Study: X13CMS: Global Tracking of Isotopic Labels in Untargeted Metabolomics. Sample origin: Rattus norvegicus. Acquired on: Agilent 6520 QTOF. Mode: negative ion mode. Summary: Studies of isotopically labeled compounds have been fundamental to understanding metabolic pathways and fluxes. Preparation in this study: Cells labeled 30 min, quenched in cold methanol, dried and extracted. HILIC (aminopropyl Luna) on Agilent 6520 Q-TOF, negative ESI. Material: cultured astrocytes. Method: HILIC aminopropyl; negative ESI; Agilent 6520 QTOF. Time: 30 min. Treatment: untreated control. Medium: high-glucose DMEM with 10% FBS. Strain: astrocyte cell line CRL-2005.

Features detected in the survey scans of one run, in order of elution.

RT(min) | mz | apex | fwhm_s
4.89 | 349.228 | 3.1e3 | 10
4.91 | 457.272 | 3.8e3 | 26
4.91 | 194.056 | 2.4e3 | 7
4.92 | 355.049 | 6.4e3 | 35
4.94 | 249.159 | 3.4e3 | 32
4.95 | 325.177 | 2.6e3 | 5
4.97 | 226.088 | 3.8e3 | 16
4.97 | 862.543 | 3.2e3 | 119
4.97 | 423.127 | 2.5e3 | 14
4.99 | 371.057 | 3.3e3 | 22
4.99 | 480.268 | 3.1e3 | 19
5.00 | 449.190 | 6.2e3 | 21
5.00 | 433.277 | 5.7e3 | 33
5.02 | 429.222 | 3.9e3 | 33
5.03 | 172.989 | 4.7e3 | 15
5.03 | 833.509 | 4.1e3 | 110
5.03 | 476.316 | 3.0e3 | 19
5.05 | 421.278 | 3.3e3 | 21
5.05 | 478.298 | 3.1e3 | 30
5.05 | 218.032 | 2.9e3 | 36
5.05 | 485.304 | 2.5e3 | 11
5.08 | 477.304 | 6.3e3 | 39
5.08 | 382.107 | 2.9e3 | 20
5.11 | 216.035 | 7.8e3 | 68
5.11 | 298.112 | 6.0e3 | 67
5.11 | 257.066 | 2.6e3 | 5
5.13 | 533.109 | 2.8e3 | 15
5.14 | 239.198 | 8.0e3 | 48
5.14 | 461.306 | 6.5e3 | 44
5.14 | 75.009 | 5.3e3 | 80
5.16 | 509.293 | 3.5e3 | 19
5.17 | 221.079 | 3.2e3 | 16
5.19 | 861.539 | 5.6e3 | 153
5.19 | 504.347 | 3.0e3 | 37
5.21 | 291.071 | 8.5e3 | 63
5.21 | 72.018 | 7.4e3 | 84
5.22 | 262.071 | 3.3e3 | 47
5.24 | 165.019 | 3.2e3 | 56
5.24 | 457.260 | 2.8e3 | 7
5.25 | 293.048 | 9.0e3 | 54
5.25 | 382.104 | 3.6e3 | 10
5.27 | 407.274 | 5.2e3 | 36
5.27 | 273.060 | 5.2e3 | 62
5.28 | 258.057 | 5.9e3 | 73
5.28 | 222.094 | 2.7e3 | 6
5.33 | 483.172 | 9.3e3 | 37
5.33 | 628.195 | 5.3e3 | 41
5.36 | 242.215 | 3.2e3 | 16
5.38 | 177.040 | 4.0e3 | 107
5.38 | 484.173 | 3.6e3 | 23
5.39 | 449.279 | 3.3e3 | 12
5.44 | 282.019 | 4.1e3 | 22
5.44 | 382.112 | 3.5e3 | 11
5.44 | 253.085 | 2.9e3 | 8
5.46 | 172.989 | 1.2e4 | 21
5.46 | 171.027 | 6.7e3 | 77
5.47 | 238.038 | 5.1e3 | 14
5.49 | 225.183 | 5.9e3 | 41
5.49 | 269.231 | 5.2e3 | 8
5.50 | 201.037 | 1.2e4 | 84
5.50 | 119.976 | 4.8e3 | 16
5.52 | 200.044 | 3.7e3 | 7
5.52 | 221.080 | 3.7e3 | 19
5.53 | 102.029 | 5.8e3 | 83
5.53 | 144.101 | 5.6e3 | 81
5.53 | 509.285 | 4.4e3 | 48
5.53 | 183.026 | 3.5e3 | 63
5.58 | 269.134 | 1.1e4 | 34
5.59 | 379.104 | 8.4e3 | 26
5.61 | 277.025 | 4.7e3 | 20
5.63 | 251.095 | 2.7e3 | 8
5.64 | 213.184 | 8.3e3 | 37
5.64 | 629.206 | 7.8e3 | 44
5.64 | 264.078 | 3.0e3 | 24
5.66 | 333.089 | 6.5e3 | 30
5.67 | 176.090 | 7.3e3 | 66
5.69 | 269.223 | 4.8e3 | 8
5.69 | 324.163 | 3.5e3 | 25
5.71 | 213.962 | 3.3e3 | 8
5.72 | 226.097 | 4.0e3 | 62
5.72 | 479.308 | 4.0e3 | 47
5.72 | 172.957 | 2.6e3 | 7
5.74 | 383.101 | 4.3e3 | 8
5.77 | 142.049 | 4.3e3 | 81
5.77 | 299.253 | 3.4e3 | 26
5.78 | 115.037 | 3.8e3 | 83
5.78 | 401.158 | 3.4e3 | 15
5.80 | 450.150 | 3.9e3 | 24
5.81 | 269.221 | 4.4e3 | 13
5.83 | 383.107 | 4.9e3 | 13
5.85 | 190.956 | 3.5e3 | 12
5.85 | 97.029 | 3.0e3 | 15
5.88 | 225.065 | 7.9e3 | 81
5.88 | 219.043 | 4.3e3 | 29
5.88 | 479.293 | 3.8e3 | 19
5.89 | 239.998 | 4.1e3 | 15
5.91 | 293.053 | 4.9e3 | 7
5.91 | 299.199 | 3.9e3 | 23
5.92 | 362.135 | 5.8e3 | 31
5.92 | 429.093 | 4.7e3 | 23
5.92 | 465.331 | 3.8e3 | 38
5.92 | 833.510 | 2.9e3 | 9
5.94 | 203.052 | 9.2e3 | 31
5.96 | 43.020 | 6.3e3 | 82
5.97 | 83.016 | 7.4e3 | 79
5.97 | 437.304 | 4.5e3 | 36
5.99 | 402.158 | 3.8e3 | 24
5.99 | 222.094 | 3.8e3 | 42
5.99 | 325.093 | 3.3e3 | 17
5.99 | 297.088 | 3.2e3 | 7
6.00 | 305.050 | 3.4e3 | 12
6.03 | 265.022 | 8.4e3 | 18
6.03 | 363.144 | 4.6e3 | 20
6.05 | 347.108 | 6.4e3 | 26
6.05 | 126.985 | 3.5e3 | 9
6.07 | 389.130 | 3.2e3 | 10
6.07 | 264.064 | 3.2e3 | 8
6.08 | 294.090 | 3.1e3 | 5
6.10 | 483.288 | 2.8e3 | 4
6.11 | 387.118 | 1.0e4 | 32
6.11 | 176.044 | 3.3e3 | 7
6.13 | 120.040 | 1.1e4 | 121
6.14 | 267.077 | 5.9e3 | 21
6.17 | 212.001 | 4.9e3 | 11
6.19 | 368.153 | 3.8e3 | 11
6.21 | 145.031 | 1.1e4 | 30
6.25 | 300.098 | 7.4e3 | 20
6.27 | 60.042 | 5.1e3 | 7
6.30 | 482.289 | 6.5e3 | 23
6.33 | 223.050 | 1.1e4 | 43
6.35 | 125.049 | 6.5e3 | 9
6.44 | 291.039 | 7.0e3 | 8
6.50 | 351.175 | 1.2e4 | 36
6.53 | 378.124 | 8.5e3 | 14
6.55 | 885.539 | 9.9e3 | 38
6.55 | 348.127 | 8.5e3 | 17
6.58 | 73.027 | 9.0e3 | 114
6.64 | 133.991 | 8.9e3 | 14
6.67 | 353.146 | 8.0e3 | 12
6.71 | 634.162 | 1.0e4 | 22
6.77 | 159.039 | 1.0e4 | 22
6.77 | 125.049 | 8.7e3 | 28
6.92 | 283.076 | 9.7e3 | 17
6.94 | 314.158 | 9.4e3 | 22
7.07 | 62.988 | 8.4e3 | 8
7.08 | 249.070 | 1.2e4 | 16
7.08 | 272.063 | 1.0e4 | 16
7.22 | 120.045 | 8.3e3 | 12
7.24 | 73.023 | 8.8e3 | 28
7.24 | 125.050 | 8.4e3 | 8
7.38 | 223.049 | 9.3e3 | 54
7.38 | 338.149 | 8.4e3 | 14
7.46 | 335.090 | 1.2e4 | 12
7.49 | 300.106 | 8.6e3 | 9
7.50 | 295.101 | 9.5e3 | 8
7.57 | 249.107 | 1.2e4 | 11
7.60 | 83.025 | 1.1e4 | 9
7.60 | 505.189 | 1.1e4 | 10
7.71 | 517.180 | 9.7e3 | 8
7.75 | 263.025 | 1.2e4 | 12
7.96 | 300.098 | 8.8e3 | 14
8.29 | 73.023 | 1.1e4 | 22
8.32 | 125.051 | 9.9e3 | 49
8.33 | 369.151 | 9.4e3 | 5
8.35 | 415.236 | 1.0e4 | 40
8.44 | 300.098 | 1.1e4 | 46
8.58 | 263.999 | 1.2e4 | 30
8.75 | 103.004 | 1.0e4 | 30
8.79 | 289.088 | 1.0e4 | 31
8.85 | 348.145 | 7.0e3 | 48
8.85 | 76.039 | 5.5e3 | 14
8.86 | 558.216 | 5.4e3 | 52
8.88 | 331.121 | 7.3e3 | 14
8.93 | 347.147 | 5.2e3 | 46
8.96 | 353.152 | 1.0e4 | 71
8.97 | 117.048 | 8.9e3 | 5
9.02 | 519.175 | 4.5e3 | 54
9.08 | 329.160 | 8.5e3 | 5
9.11 | 168.067 | 4.1e3 | 53
9.13 | 354.127 | 4.9e3 | 41
9.24 | 249.082 | 4.7e3 | 63
9.27 | 435.140 | 7.1e3 | 50
9.29 | 103.055 | 1.1e4 | 57
9.32 | 539.193 | 4.4e3 | 32
9.32 | 394.139 | 3.8e3 | 38
9.33 | 367.112 | 8.8e3 | 40
9.35 | 76.039 | 3.1e3 | 38
9.36 | 465.162 | 6.8e3 | 50
9.36 | 391.133 | 3.1e3 | 28
9.38 | 104.035 | 3.6e3 | 31
9.41 | 448.145 | 4.8e3 | 44
9.43 | 559.196 | 5.3e3 | 51
9.44 | 538.190 | 1.2e4 | 41
9.44 | 330.153 | 3.7e3 | 11
9.46 | 390.157 | 4.3e3 | 45
9.47 | 260.059 | 1.2e4 | 58
9.49 | 264.056 | 2.7e3 | 6
9.50 | 204.063 | 5.5e3 | 60
9.52 | 311.142 | 3.4e3 | 12
9.54 | 457.117 | 2.5e3 | 8
